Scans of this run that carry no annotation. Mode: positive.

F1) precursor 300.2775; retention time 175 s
<Mz>140.1451 141.1432 153.0889 158.8529 161.0958 162.9742 176.9929 179.9640 196.9533 207.0711 209.1517 210.1499 220.9844 221.0406 222.9177 225.0773 235.1742 240.9961 247.9286 257.2500 257.9879 259.9738 261.1818 262.0445 263.7347 264.2328 266.0666 275.1948 298.2049 300.2782</Mz>
<ab>5 3 2 3 2 3 2 3 2 2 7 4 2 2 2 2 4 2 3 2 2 2 2 3 3 3 2 2 2 100</ab>

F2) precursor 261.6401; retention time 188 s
<Mz>101.0132 103.9589 112.9104 136.9830 138.9851 142.0537 151.0690 154.9960 156.1354 156.9921 162.9695 170.0561 180.0938 182.0918 183.1347 184.1388 188.9446 196.9155 198.9577 201.0412 204.9544 205.1169 206.9137 210.0778 218.9772 219.0832 236.9467 237.9434 239.7243 243.1136 253.1391</Mz>
<ab>6 7 8 8 11 6 7 7 8 7 7 8 6 7 100 28 9 7 5 10 6 7 7 7 6 6 6 7 9 9 6</ab>

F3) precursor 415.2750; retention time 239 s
<Mz>96.0468 120.0866 133.0629 140.9621 147.1091 149.1133 174.0842 174.1315 176.1445 176.2204 177.1093 177.1450 185.0985 240.1371 280.0039 282.9188 324.9835 334.9142 336.8986 336.9315 343.1596 345.1239 345.2459 370.8777 370.9160 373.1849 395.1292 411.3427 412.2555 413.1947 413.2624 415.2744</Mz>
<ab>8 7 6 6 8 6 6 7 100 6 5 12 7 6 8 6 9 6 5 8 6 6 5 6 6 7 6 6 7 7 7 91</ab>

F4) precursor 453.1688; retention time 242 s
<Mz>119.0834 175.1154 181.1263 189.0952 199.1156 239.1638 247.0895 247.2397 313.1706 323.2192 347.8622 370.8591 371.1773 374.2130 383.1203 383.9934 386.8458 408.8364 411.7471 418.7798 425.8761 434.2133 450.4539 451.2290 453.1671</Mz>
<ab>3 3 3 4 4 3 3 4 3 2 3 3 3 3 3 4 3 4 4 3 3 4 4 5 100</ab>

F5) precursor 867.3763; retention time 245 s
<Mz>244.0921 301.1682 305.1638 369.2587 381.2099 437.1913 451.0877 453.1661 454.1713 455.1701 456.1640 582.7567 615.9749 619.9131 622.7161 646.7687 649.7179 732.2057 756.6577 780.1876 803.9255 853.6601</Mz>
<ab>9 7 6 7 6 7 10 100 16 10 6 6 6 7 6 6 6 7 6 8 6 7</ab>

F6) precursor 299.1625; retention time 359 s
<Mz>109.1106 111.1177 119.0811 149.0622 160.0238 161.1411 220.9280 258.2396 258.2858 271.1660 275.2654 279.2318 280.9172 297.1321 299.1605</Mz>
<ab>5 5 6 7 5 7 6 6 5 6 5 6 5 7 100</ab>

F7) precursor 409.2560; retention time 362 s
<Mz>133.0638 134.0707 147.0838 195.1171 221.1326 222.1312 235.0939 235.1352 243.0921 274.1572 279.1568 281.1757 290.1458 291.1129 300.9232 306.2636 314.1930 320.8960 321.1421 339.1900 340.1988 340.3126 347.8476 348.3192 355.0411 359.3556 368.8933 371.1694 373.2356 382.8791 405.2439 406.2581 406.3013 407.1790 407.2442 409.2579</Mz>
<ab>12 9 10 9 9 7 7 9 8 8 16 13 7 7 7 8 9 8 10 7 13 11 7 11 8 8 7 11 9 9 7 10 8 37 11 100</ab>

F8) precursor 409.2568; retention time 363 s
<Mz>163.0801 191.1481 224.8895 276.2009 279.1572 280.1608 281.1693 282.1744 292.8781 333.1414 339.1975 339.2415 345.2874 361.1463 363.1879 371.1277 371.1640 376.1521 407.0600 407.1845 407.2808 409.2556</Mz>
<ab>8 6 8 6 21 8 6 7 7 6 6 6 8 6 8 9 9 8 7 18 7 100</ab>

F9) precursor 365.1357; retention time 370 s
<Mz>157.1092 158.9666 161.1336 163.1179 171.0645 185.8956 226.9518 240.1835 243.1050 249.1207 255.1728 267.1271 280.8973 286.3103 287.1972 289.1394 290.1827 297.1334 297.1737 299.2058 300.8882 301.2250 314.1114 321.1237 329.7911 336.9316 337.8895 345.1981 345.2431 363.0350 363.1847 363.2533 365.1361</Mz>
<ab>9 7 6 7 7 6 10 8 6 7 6 6 6 6 6 7 7 8 7 14 6 6 7 6 7 9 6 5 7 7 6 23 100</ab>

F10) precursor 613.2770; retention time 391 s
<Mz>227.0857 270.9861 292.8983 301.1400 302.1471 303.0673 331.2315 333.1504 333.2002 334.2339 335.1246 335.2115 336.1287 337.1353 337.2227 339.2185 429.8741 479.0171 559.3765</Mz>
<ab>6 6 7 28 6 7 6 4 9 5 100 6 31 7 5 6 5 5 5</ab>

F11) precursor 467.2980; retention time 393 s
<Mz>109.0276 136.0481 151.0836 171.2234 179.1042 193.1341 221.1590 243.9428 257.1957 280.1640 284.1222 301.1375 307.1890 308.1905 309.2064 311.0045 383.2175 387.2567 391.1202 397.2411 401.2294 402.3508 464.2940 465.1963 465.2992 467.2990</Mz>
<ab>6 7 5 7 6 6 6 6 8 6 6 11 16 34 17 6 6 6 6 6 5 8 9 5 13 100</ab>

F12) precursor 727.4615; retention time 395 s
<Mz>172.0732 173.0720 217.1195 221.1085 230.9282 247.1298 295.1365 301.1398 303.1362 309.1897 314.2946 316.9642 341.2157 348.2775 399.2067 401.2365 411.2418 419.2383 435.2085 449.1699 451.2941 543.2119 555.9963 593.3253 596.6946 600.3806 630.3671 635.7889 638.2821 642.3424 648.7635 697.2542 727.4590</Mz>
<ab>5 6 5 6 5 6 5 5 5 6 7 5 5 6 5 4 6 7 5 5 6 5 5 5 7 5 7 6 7 4 5 5 100</ab>

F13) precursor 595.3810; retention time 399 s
<Mz>199.0903 251.1765 271.1532 278.9960 285.0725 289.1836 315.1990 331.1772 347.1572 379.9091 403.2434 409.2751 469.2453 509.2669 510.2772 595.3826</Mz>
<ab>4 5 5 6 4 4 4 4 4 4 5 4 4 9 4 100</ab>

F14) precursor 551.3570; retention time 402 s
<Mz>112.0491 134.9407 171.0645 173.1403 181.1021 185.0824 199.0930 201.0722 215.0845 226.9529 234.1181 235.1211 252.9269 271.1531 278.2186 296.0367 303.1474 307.1695 315.9838 318.8667 339.2263 363.9349 365.4362 394.9991 401.8799 438.2660 449.1965 460.8537 465.2450 466.2458 467.2591 489.7751 490.5241 511.2937 530.1733 551.3560</Mz>
<ab>2 2 3 3 2 2 4 3 5 2 3 2 2 3 3 2 2 2 3 2 2 2 2 2 2 2 2 2 5 3 4 2 2 4 3 100</ab>

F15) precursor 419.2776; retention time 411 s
<Mz>139.0803 193.0841 194.0897 198.0579 215.1444 229.0899 229.1291 233.1200 293.1377 309.0172 309.1851 319.2294 332.8993 333.1935 335.0890 337.1725 341.2127 360.8655 368.1268 385.2285 411.0802 413.7438 419.2746</Mz>
<ab>6 7 5 5 6 6 7 5 6 5 7 5 5 7 6 5 5 6 5 7 5 5 100</ab>

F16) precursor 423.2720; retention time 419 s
<Mz>110.0355 166.0902 168.0866 193.0789 221.1531 222.1517 222.9147 223.1376 235.8114 262.7828 265.1769 279.1610 280.1615 281.1711 287.2002 288.9232 291.2008 307.1872 308.1938 309.2030 310.2069 313.1951 343.2257 379.1956 403.1543 405.2577 420.2736 421.1779 421.2332 423.2704</Mz>
<ab>5 5 6 4 5 4 4 5 4 6 8 7 9 9 5 6 5 33 32 26 4 5 9 6 5 4 5 4 10 100</ab>

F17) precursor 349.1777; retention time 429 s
<Mz>99.0762 129.0688 159.1163 171.1295 195.1418 201.1201 219.1309 220.1467 221.1057 237.1426 239.1574 254.2421 259.1335 261.1398 263.1571 265.1530 301.1763 302.1808 311.1904 312.1426 316.2491 324.2634 329.2120 347.1754 347.2260 349.1771</Mz>
<ab>8 7 8 10 6 7 5 14 7 6 6 6 6 12 7 6 18 8 8 6 7 5 8 6 8 100</ab>

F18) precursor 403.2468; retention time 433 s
<Mz>174.0030 175.1153 213.1206 219.1363 243.1043 257.0395 307.1696 320.1796 331.1699 335.1988 347.1869 360.2561 364.2123 364.7366 394.1645 401.2300 403.2461</Mz>
<ab>6 6 7 7 6 6 7 6 6 6 6 5 7 6 5 5 100</ab>

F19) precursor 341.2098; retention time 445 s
<Mz>121.0658 128.9987 135.1188 136.1178 213.1292 234.9685 242.9211 255.1188 263.1960 279.7311 279.7777 282.9124 293.2046 301.7071 316.6599 318.1172 338.8342 339.1911 341.2078</Mz>
<ab>5 5 5 5 5 8 6 8 5 5 5 5 5 6 5 5 5 12 100</ab>

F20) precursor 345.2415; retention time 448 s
<Mz>343.2228 345.2418</Mz>
<ab>1 100</ab>

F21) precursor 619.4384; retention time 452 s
<Mz>150.1335 223.1347 226.9504 265.0786 285.1229 310.1312 340.2058 385.2336 487.2765 494.0526 502.8640 520.8068 525.2630 575.1327 616.2438 617.4156 619.4390</Mz>
<ab>7 7 8 9 7 7 12 6 7 9 8 8 7 8 9 5 100</ab>

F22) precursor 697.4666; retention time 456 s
<Mz>148.9893 172.8103 194.0783 194.1282 203.1034 220.9359 223.1221 226.9517 235.1335 261.8961 274.1869 275.1758 288.9183 289.1766 291.1598 303.1259 303.1889 315.1900 316.1896 356.9081 358.2503 359.2235 360.2283 361.2335 362.2359 363.2371 363.2780 383.2133 385.2185 430.9176 460.2467 465.8185 579.3688 626.7944 629.7727 630.7921</Mz>
<ab>4 4 4 4 5 5 6 5 33 4 10 4 10 6 4 4 4 9 4 4 4 10 4 100 20 6 5 4 5 4 4 5 4 4 4 4</ab>

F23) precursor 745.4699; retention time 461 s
<Mz>110.0338 121.0287 132.9874 145.0752 167.0562 173.1012 176.9916 178.0936 187.1135 189.0624 207.0885 217.1155 219.0975 221.1060 231.1344 235.0908 247.1335 251.0978 259.1309 260.1346 261.1370 275.1130 299.1593 333.2088 367.2251 368.2193 383.2158 385.2351 385.4302 386.2381 387.2493 422.2287 441.1964 472.8432 519.3503 653.7119</Mz>
<ab>5 5 6 4 5 5 5 7 6 5 5 5 17 5 5 5 9 6 25 20 8 5 5 5 14 6 9 100 5 30 6 5 5 5 5 6</ab>

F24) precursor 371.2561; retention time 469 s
<Mz>121.0285 153.0937 164.0797 165.0836 167.1434 168.0762 170.9733 190.1529 193.0843 204.0833 204.1102 205.0878 215.1484 229.2045 233.1475 236.1077 245.1180 277.2101 277.8865 293.1364 303.1918 311.1979 314.2101 315.2305 323.1469 329.1733 331.2964 332.2825 333.8734 349.1957 355.2655 367.2150 368.1232 368.2187 369.2368 371.2539</Mz>
<ab>4 5 8 6 6 6 5 4 5 4 5 5 5 6 5 6 8 5 5 5 4 4 5 6 4 5 5 4 4 6 5 4 4 5 21 100</ab>

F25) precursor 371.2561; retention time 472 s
<Mz>133.0700 145.9635 176.0860 177.1334 181.0862 205.0821 206.0856 214.0049 217.1228 221.0497 229.8532 235.1335 240.1406 251.1861 265.1959 273.1840 303.1853 304.9066 321.1919 326.2410 328.1360 338.2778 340.2794 351.2709 351.7560 355.2082 355.2360 366.2474 368.2177 369.2379 369.2980 371.2564</Mz>
<ab>2 3 2 3 2 14 2 3 3 3 3 3 3 2 2 2 3 3 2 3 4 3 3 2 3 2 3 2 4 15 2 100</ab>

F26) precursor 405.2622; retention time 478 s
<Mz>141.0685 200.0884 224.9071 225.9082 307.1940 317.2056 320.1973 337.2372 344.8691 351.1960 360.9529 366.2166 382.2013 403.2412 405.2612</Mz>
<ab>4 5 4 5 4 4 6 4 5 6 4 4 4 4 100</ab>

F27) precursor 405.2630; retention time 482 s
<Mz>131.0845 143.0838 191.1147 221.1175 273.1493 274.1274 283.2338 296.0948 301.1230 315.1364 317.1310 317.1675 319.1082 344.2557 347.2867 347.8210 348.8983 363.3275 364.3829 376.2440 389.3273 390.1839 402.2269 402.2588 402.3466 403.2381 403.3068 405.2604</Mz>
<ab>4 4 5 5 4 3 4 4 4 12 4 5 4 4 5 4 6 4 4 5 6 4 4 5 4 16 4 100</ab>

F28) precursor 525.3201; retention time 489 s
<Mz>171.0957 201.1257 203.1234 218.1219 219.1391 233.1233 281.0909 291.9178 313.1496 324.2127 329.1482 333.0994 339.1602 346.8530 363.2366 371.1425 387.2511 390.2570 395.2218 399.7759 417.2169 443.2383 451.9797 460.8664 465.2616 466.2684 467.2891 494.4772 513.0507 522.5854 523.3052 523.4626 523.6036 525.3157</Mz>
<ab>5 7 6 5 5 5 5 6 7 5 7 5 11 6 7 5 10 6 4 5 5 5 5 7 45 11 10 6 6 11 5 5 5 100</ab>

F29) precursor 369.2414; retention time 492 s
<Mz>67.0594 97.0480 107.0538 112.0679 117.0707 119.0875 136.0688 162.0923 175.1123 179.1039 181.0991 183.1135 187.1184 197.1038 217.1595 219.1063 230.2571 233.1138 251.1377 263.1761 284.2325 297.6960 299.1968 303.1464 304.8885 321.1626 327.2151 334.1022 350.2747 351.2737 353.2438 361.1716 366.7341 367.2209 367.3213 369.2397</Mz>
<ab>1 1 1 1 1 1 1 1 1 1 1 1 1 1 1 1 1 1 1 1 1 1 1 1 1 1 1 1 1 1 1 1 1 2 1 100</ab>

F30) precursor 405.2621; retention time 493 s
<Mz>97.9875 143.0824 194.0782 235.0841 240.1154 263.1584 264.1619 268.1459 291.1257 307.2236 317.2094 318.2127 341.1641 347.2715 367.2261 370.2224 383.0962 403.2405 405.2621</Mz>
<ab>4 5 4 5 5 4 6 4 5 9 19 3 4 4 4 6 5 10 100</ab>

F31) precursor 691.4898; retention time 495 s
<Mz>197.8366 208.1031 220.9456 235.1328 275.1723 285.1526 309.2200 309.2795 321.1697 325.1841 331.2200 341.1382 345.2395 346.2407 347.2453 368.1152 369.2396 369.3573 370.2439 371.2484 372.2550 373.2563 374.2657 461.2589 477.2841 479.0597 492.8845 534.9031 633.8494</Mz>
<ab>5 6 8 11 5 4 5 4 5 5 6 5 97 41 7 4 100 7 29 14 4 4 5 5 4 5 4 7 5</ab>

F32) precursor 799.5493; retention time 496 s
<Mz>169.1019 193.1117 196.1103 226.9477 230.9250 244.1445 287.1930 305.1561 311.2954 313.2685 333.1897 343.2220 345.2393 346.2424 347.1713 347.2121 348.2959 349.1470 351.2551 387.2678 394.2116 401.2092 417.2425 418.2518 449.1907 477.2987 478.2063 478.3015 559.5024 627.0980 637.8292 654.8148 681.2440 712.7903 736.3353 797.5540</Mz>
<ab>3 4 4 4 4 4 3 5 4 3 3 8 100 23 4 5 4 5 5 3 3 4 9 7 3 13 4 4 3 3 3 4 3 4 3 4</ab>

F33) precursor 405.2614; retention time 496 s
<Mz>110.0336 140.9597 147.0450 155.1098 177.0511 191.0817 207.0682 242.9210 281.1741 282.1730 283.0228 289.1800 308.2237 317.1345 317.2068 318.2056 345.2423 351.2518 355.2656 374.1930 388.0873 403.2420 405.2613</Mz>
<ab>5 7 5 7 5 5 6 5 27 3 5 5 6 5 6 4 5 5 6 5 5 5 100</ab>

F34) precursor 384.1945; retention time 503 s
<Mz>100.0751 118.0473 131.9631 156.9719 167.0738 178.0932 179.0685 185.0118 195.0968 205.0823 215.1911 218.1294 219.0992 221.1558 250.1866 255.1758 258.1514 259.1322 272.0693 273.0656 273.1490 286.3168 299.1592 313.2686 326.2224 330.3390 336.1317 347.2605 357.2225 364.3142 369.2854 370.2492 381.2976 382.1969 382.3603 384.1928</Mz>
<ab>4 7 6 5 4 5 14 5 5 5 5 6 23 6 5 6 7 7 28 8 5 6 5 5 5 5 5 5 5 5 5 8 5 5 5 100</ab>

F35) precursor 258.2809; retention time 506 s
<Mz>95.0468 113.1430 121.0241 122.1060 131.0070 153.8778 156.1178 169.0659 178.9832 188.9827 189.9882 213.0448 225.1339 233.0564 237.2191 252.8539 256.2654 258.2784</Mz>
<ab>9 8 7 9 10 7 8 9 9 7 7 8 6 7 8 6 13 100</ab>

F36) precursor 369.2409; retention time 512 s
<Mz>129.0191 137.1298 138.1362 142.0892 154.0459 171.1088 177.1651 196.0524 231.1765 235.1612 250.1933 252.8288 252.8605 264.9133 292.2274 295.2121 303.2163 303.2579 308.1436 326.8774 329.8130 331.2790 332.2859 335.2971 344.1747 345.3461 346.2381 365.3754 367.1809 367.2471 369.2418</Mz>
<ab>9 6 9 7 6 8 5 7 5 6 6 5 6 6 6 6 6 6 6 6 8 6 6 6 6 6 6 8 5 6 100</ab>

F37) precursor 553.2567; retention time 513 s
<Mz>120.0911 133.1021 240.8906 247.1239 262.1961 262.9282 276.8858 295.0788 306.8558 406.1606 414.2629 419.1783 474.9921 479.4006 481.7829 486.8682 550.6294 551.4496 551.5115 553.2544</Mz>
<ab>8 9 6 10 8 6 8 7 7 7 7 8 8 8 7 8 8 8 10 100</ab>

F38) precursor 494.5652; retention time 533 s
<Mz>128.1027 151.0051 158.0434 158.9680 211.0449 220.9279 226.9524 242.2879 244.9631 256.7200 265.1008 270.3143 288.9198 322.6660 341.6826 350.1593 376.2050 382.3097 405.2017 424.8860 429.2952 438.0113 439.2159 468.2700 469.9166 479.3604 492.5534 494.5659</Mz>
<ab>2 3 3 2 3 3 7 2 3 3 4 3 12 3 3 2 2 3 2 5 2 2 2 2 3 3 2 100</ab>

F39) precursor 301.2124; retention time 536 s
<Mz>103.0701 105.0680 105.0823 141.1279 147.0501 159.1417 160.1199 170.1108 174.1556 199.1720 216.1797 219.1366 221.2334 222.2233 235.1437 237.2259 241.2308 253.1458 257.2467 258.2502 259.2592 265.1827 276.2635 299.1410 301.2126</Mz>
<ab>4 5 4 4 6 4 4 4 3 4 4 4 5 4 3 4 4 4 10 21 6 4 9 4 100</ab>

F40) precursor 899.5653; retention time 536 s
<Mz>176.0758 244.1360 245.1571 247.1368 271.1709 315.1918 364.1900 372.2176 379.1903 381.2454 393.2069 400.2424 415.0821 426.8958 446.2402 447.2524 449.2699 463.2674 480.2601 480.9320 487.2114 500.1282 529.3326 532.3441 547.3211 562.3326 599.3635 599.4220 600.4067 614.3713 631.3487 640.4328 722.0953 896.4067 897.5496 899.5682</Mz>
<ab>10 10 10 10 11 9 11 9 11 11 10 10 10 11 18 13 11 10 10 11 12 11 13 10 10 11 20 10 10 17 10 10 10 11 21 100</ab>

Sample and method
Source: Cyanobacteria
MS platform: maXis
Preparation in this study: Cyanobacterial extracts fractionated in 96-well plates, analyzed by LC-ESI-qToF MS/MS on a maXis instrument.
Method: LC-ESI-qToF MS/MS, maXis
Dataset: Cyanobacteria
MassIVE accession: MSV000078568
